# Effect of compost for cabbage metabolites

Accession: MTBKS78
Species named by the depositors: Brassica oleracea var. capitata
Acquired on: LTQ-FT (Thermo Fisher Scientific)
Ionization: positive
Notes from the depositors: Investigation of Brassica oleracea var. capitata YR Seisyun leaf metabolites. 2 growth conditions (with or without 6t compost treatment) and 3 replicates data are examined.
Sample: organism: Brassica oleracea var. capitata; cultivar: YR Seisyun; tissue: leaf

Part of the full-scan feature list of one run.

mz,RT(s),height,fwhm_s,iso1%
641.270,2899,1.4e4,103,-
1324.841,2901,2.7e4,44,-
738.549,2901,1.8e4,59,-
717.556,2901,1.5e4,24,-
469.353,2903,2.7e4,35,-
327.271,2903,2.7e4,24,-
309.997,2903,2.5e4,22,-
699.460,2903,2.0e4,152,-
266.232,2903,2.0e4,42,-
1168.697,2903,1.8e4,24,-
189.018,2903,1.5e4,20,-
714.473,2903,9.0e3,59,-
405.448,2903,7.8e3,11,-
1139.694,2903,7.5e3,13,-
1168.191,2903,7.3e3,20,-
358.285,2905,1.3e4,45,-
117.589,2905,1.2e4,39,-
358.278,2905,1.1e4,32,-
363.171,2905,8.9e3,61,-
1140.700,2905,8.6e3,11,-
810.939,2905,7.5e3,26,-
382.029,2907,3.4e4,26,-
1432.128,2907,1.7e4,30,-
378.018,2907,1.4e4,46,-
1118.764,2907,1.1e4,32,-
308.000,2909,3.4e4,30,-
726.345,2911,2.6e4,13,-
1083.605,2911,6.8e3,9,-
716.583,2912,3.4e4,35,-
376.021,2912,1.5e4,26,-
716.510,2912,1.2e4,59,-
609.238,2912,9.8e3,40,-
717.600,2912,7.2e3,43,-
1325.843,2914,1.9e4,52,-
1433.130,2914,1.5e4,22,-
540.926,2914,8.3e3,24,-
496.117,2914,7.9e3,28,-
592.406,2914,7.8e3,11,-
1141.581,2914,7.6e3,22,-
1065.638,2916,2.3e4,78,-
698.448,2916,1.7e4,19,-
304.645,2916,1.1e4,49,-
497.111,2916,1.1e4,35,-
189.019,2916,9.5e3,31,-
1120.661,2916,6.9e3,22,-
716.553,2918,3.0e4,55,-
693.421,2918,2.1e4,15,-
818.413,2918,1.7e4,17,-
727.348,2918,1.2e4,36,-
1326.846,2920,9.7e3,17,-
1142.660,2922,1.5e4,70,-
710.448,2922,1.4e4,15,-
850.546,2922,8.7e3,21,-
188.020,2924,2.5e4,22,-
551.351,2924,2.4e4,51,-
716.597,2924,1.7e4,41,-
189.018,2926,1.8e4,42,-
470.357,2926,1.5e4,47,-
1140.577,2926,1.2e4,54,-
1104.706,2926,8.7e3,24,-
495.114,2927,3.5e4,62,-
378.018,2927,1.6e4,26,-
545.943,2927,1.2e4,15,-
696.468,2927,8.6e3,11,-
810.957,2927,8.5e3,11,-
1121.733,2929,1.4e4,13,-
562.328,2929,1.0e4,76,-
308.000,2931,3.4e4,24,-
382.029,2931,3.1e4,20,-
309.997,2931,2.7e4,41,-
345.282,2931,1.9e4,62,-
703.213,2931,1.2e4,92,-
1139.694,2931,1.2e4,17,-
117.590,2933,1.4e4,85,-
1125.724,2933,1.4e4,22,-
717.556,2933,1.0e4,13,-
810.454,2933,1.0e4,35,-
189.020,2933,9.5e3,37,-
610.307,2933,7.4e3,72,-
716.583,2935,2.3e4,14,-
378.048,2935,9.0e3,93,-
1066.641,2936,1.5e4,69,-
269.814,2936,1.3e4,14,-
363.181,2936,1.1e4,56,-
700.463,2938,7.4e3,23,-
188.019,2940,2.8e4,35,-
235.165,2940,2.2e4,38,-
562.344,2940,1.6e4,209,-
117.589,2940,1.5e4,52,-
726.300,2940,8.3e3,20,-
1124.537,2942,9.8e3,80,-
1139.730,2942,8.6e3,39,-
811.400,2943,2.1e4,14,-
266.232,2943,1.7e4,36,-
782.570,2943,1.6e4,38,-
304.636,2943,1.1e4,44,-
493.110,2943,7.1e3,14,-
308.000,2945,3.8e4,12,-
327.271,2945,2.6e4,38,-
469.354,2949,2.9e4,119,-
249.206,2949,1.0e4,88,-
541.281,2951,2.0e4,27,-
188.020,2952,2.2e4,9,-
363.171,2952,1.0e4,62,-
810.939,2952,8.8e3,14,-
308.000,2954,3.9e4,21,-
382.029,2954,2.8e4,14,-
609.238,2954,1.0e4,34,-
818.413,2956,1.5e4,43,-
608.267,2956,1.1e4,28,-
235.165,2958,2.1e4,11,-
539.631,2958,1.5e4,20,-
304.646,2958,8.6e3,23,-
430.371,2960,1.1e4,61,-
1118.791,2960,8.0e3,16,-
189.018,2961,1.6e4,27,-
378.018,2961,1.4e4,36,-
540.928,2961,6.7e3,16,-
495.114,2963,3.3e4,21,-
984.589,2963,1.6e4,9,-
641.270,2965,1.7e4,16,-
359.751,2967,1.3e4,20,-
1123.795,2967,1.0e4,75,-
381.027,2967,9.2e3,34,-
796.521,2968,9.2e3,13,-
759.573,2968,8.9e3,18,-
628.169,2968,8.3e3,80,-
304.636,2968,6.8e3,20,-
1122.646,2970,1.1e4,13,-
1124.721,2972,3.8e4,94,-
541.281,2972,1.8e4,38,-
1104.705,2972,8.6e3,30,-
1083.618,2974,7.4e3,22,-
188.019,2976,3.1e4,38,-
497.111,2976,1.2e4,45,-
1102.637,2976,8.0e3,25,-
1125.724,2977,1.6e4,14,-
740.523,2977,1.3e4,32,-
1102.615,2977,8.4e3,32,-
764.567,2979,2.2e4,38,-
769.472,2979,1.4e4,7,-
223.537,2979,7.5e3,13,-
1123.536,2981,2.6e4,43,-
764.464,2981,1.3e4,45,-
766.522,2981,1.3e4,44,-
308.000,2983,4.1e4,16,-
382.255,2983,1.4e4,42,53
585.410,2983,1.0e4,18,-
382.029,2985,3.4e4,49,-
769.449,2985,1.3e4,45,-
817.558,2987,3.1e4,33,41
1494.003,2987,3.0e4,24,120
785.460,2987,2.6e4,43,-
1133.744,2987,2.1e4,36,-
1101.633,2987,1.5e4,47,-
1019.752,2987,1.3e4,18,-
307.226,2987,1.3e4,29,-
1118.579,2987,8.6e3,22,-
628.178,2987,6.6e3,14,-
1122.536,2988,3.4e4,34,-
567.441,2988,2.4e4,24,-
189.018,2988,1.9e4,33,-
382.266,2988,9.6e3,34,-
292.720,2988,8.9e3,16,-
1118.793,2988,8.8e3,18,-
585.429,2990,4.5e4,33,44
585.441,2990,3.2e4,31,46
188.019,2990,2.7e4,40,-
747.469,2990,2.4e4,33,59
778.548,2990,2.4e4,27,-
1041.780,2990,2.0e4,33,-
747.522,2990,1.6e4,34,-
1104.707,2990,1.4e4,37,-
1358.789,2990,1.3e4,38,-
771.493,2990,1.3e4,25,-
864.536,2990,9.8e3,25,-
1124.533,2992,1.9e4,27,-
747.489,2992,1.5e4,24,-
806.542,2992,1.4e4,24,-
831.575,2992,1.1e4,14,-
769.470,2994,1.8e4,13,65
729.494,2995,2.0e4,29,-
748.526,2995,8.4e3,13,-
381.035,2997,4.5e4,15,-
1218.777,2997,3.3e4,93,67
540.946,2997,3.3e4,13,-
380.038,2997,2.8e4,25,-
1185.170,2997,1.4e4,42,-
292.726,2997,1.4e4,33,-
766.501,2997,1.1e4,49,-
519.139,2997,1.1e4,20,-
585.483,2997,8.9e3,9,-
1355.681,2997,7.1e3,13,-
1183.665,2999,3.1e4,42,84
585.472,2999,2.4e4,31,46
1125.535,2999,1.9e4,33,55
1042.783,2999,1.3e4,22,-
223.538,2999,8.5e3,11,-
380.027,3001,2.8e4,31,-
786.464,3001,1.6e4,33,-
